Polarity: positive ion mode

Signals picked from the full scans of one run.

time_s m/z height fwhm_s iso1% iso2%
950 117.959 1.4e1 5 - -
951 618.591 4.8e1 10 55 -
951 602.564 3.5e1 12 - -
951 352.198 3.2e1 4 - -
951 660.639 2.7e1 5 - -
951 607.598 2.1e1 6 - -
951 611.639 1.4e1 4 - -
951 604.583 4.6e1 6 - -
951 241.888 3.1e1 14 - -
951 635.626 1.9e1 8 - -
951 688.660 1.7e1 4 - -
951 718.716 7.3e0 3 - -
952 630.590 3.8e1 9 - -
952 512.505 3.6e1 3 - -
952 508.492 3.1e1 6 - -
952 313.243 3.0e1 4 - -
952 484.478 2.3e1 8 - -
952 504.455 1.7e1 4 - -
952 507.476 1.5e1 5 - -
952 562.536 4.6e1 3 - -
952 548.505 4.0e1 5 - -
952 520.481 3.2e1 13 - -
952 103.959 2.3e1 11 - -
952 605.570 2.3e1 4 - -
952 556.578 1.8e1 4 - -
952 112.084 1.6e1 5 - -
953 588.540 3.0e1 6 - -
953 138.978 2.5e1 5 - -
953 506.471 2.2e1 3 - -
953 620.613 4.7e1 4 - -
953 608.612 4.2e1 4 - -
953 591.568 2.5e1 3 - -
953 586.534 2.3e1 3 - -
953 159.974 1.1e1 4 - -
953 109.517 1.0e1 9 - -
954 245.879 2.3e1 5 - -
954 927.220 2.1e1 5 - -
954 484.488 1.9e1 3 - -
954 612.627 1.5e1 6 - -
954 624.642 3.3e1 6 - -
954 643.586 1.9e1 4 - -
954 645.608 1.8e1 5 - -
954 466.426 1.5e1 7 - -
954 763.499 1.0e1 4 - -
955 610.624 3.1e1 7 - -
955 453.778 1.8e1 3 - -
955 647.642 1.6e1 5 - -
955 470.468 1.5e1 4 - -
955 511.500 1.3e1 7 - -
955 618.597 4.8e1 5 - -
955 782.579 2.0e1 8 - -
955 457.334 1.6e1 5 - -
955 597.627 1.4e1 5 - -
955 102.509 7.1e0 5 - -
956 146.982 3.7e1 18 - -
956 617.570 2.1e1 3 - -
956 484.377 1.4e1 4 - -
956 113.965 3.4e1 16 - -
956 512.514 3.2e1 7 - -
956 638.660 2.9e1 5 - -
956 407.329 2.5e1 7 - -
956 664.664 2.5e1 4 - -
956 563.531 2.3e1 5 - -
956 674.655 2.2e1 5 - -
956 603.551 2.0e1 5 - -
956 136.023 1.6e1 7 - -
956 495.455 1.2e1 6 - -
957 568.573 4.8e1 9 - -
957 510.493 3.3e1 5 - -
957 621.611 2.9e1 3 - -
957 534.507 2.9e1 4 - -
957 644.608 2.6e1 8 - -
957 413.275 2.5e1 4 - -
957 163.995 1.5e1 9 - -
957 159.969 9.1e0 3 - -
957 938.587 4.3e1 3 - -
957 562.538 3.7e1 4 - -
957 596.603 3.7e1 9 - -
957 650.644 3.2e1 4 - -
957 658.623 2.5e1 5 - -
957 663.462 2.0e1 6 - -
957 531.377 1.2e1 3 - -
958 608.618 4.7e1 5 - -
958 692.663 1.6e1 3 - -
958 223.989 4.3e1 13 - -
958 646.626 3.3e1 9 - -
958 401.290 2.4e1 4 - -
958 652.659 2.2e1 5 - -
958 569.593 2.1e1 3 - -
958 399.314 1.8e1 4 - -
958 528.533 1.6e1 2 - -
958 140.959 1.4e1 5 - -
959 140.996 4.4e1 13 - -
959 540.551 4.2e1 5 - -
959 498.493 2.9e1 4 - -
959 551.543 2.7e1 6 - -
959 539.541 2.3e1 6 - -
959 443.337 2.1e1 8 - -
959 273.170 1.6e1 6 - -
959 535.490 1.6e1 6 - -
